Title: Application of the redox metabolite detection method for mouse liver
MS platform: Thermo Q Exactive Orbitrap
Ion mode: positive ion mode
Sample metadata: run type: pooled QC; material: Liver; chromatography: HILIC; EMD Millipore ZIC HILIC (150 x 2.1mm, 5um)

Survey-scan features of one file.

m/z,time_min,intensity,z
632.680,20.15,2.5e4,-
121.040,20.15,2.4e4,-
550.735,20.15,2.3e4,-
200.894,20.18,2.2e5,-
322.832,20.18,2.0e5,-
366.822,20.18,5.6e4,-
406.775,20.18,3.5e4,-
300.841,20.18,3.4e4,-
178.903,20.18,3.3e4,-
446.768,20.18,2.6e4,-
450.804,20.18,2.6e4,-
422.778,20.18,2.4e4,-
444.770,20.20,8.0e4,-
526.716,20.20,5.7e4,-
324.830,20.20,4.3e4,-
202.892,20.20,3.7e4,-
488.760,20.20,2.6e4,-
404.777,20.23,1.2e5,-
356.806,20.23,3.1e4,-
664.628,20.23,2.8e4,-
344.839,20.23,2.5e4,-
284.837,20.25,8.0e4,-
542.690,20.25,6.2e4,-
460.745,20.25,5.8e4,-
234.870,20.25,5.6e4,-
504.734,20.25,4.2e4,-
466.778,20.25,4.0e4,-
384.793,20.25,3.2e4,-
666.689,20.25,3.0e4,-
444.795,20.25,2.7e4,-
420.751,20.28,1.1e5,-
476.718,20.28,5.8e4,-
520.708,20.28,4.5e4,-
582.707,20.28,3.5e4,-
478.715,20.28,3.5e4,-
682.663,20.28,2.9e4,-
251.070,20.28,2.3e4,-
620.662,20.30,3.3e4,-
782.618,20.30,3.2e4,-
173.154,20.30,2.9e4,-
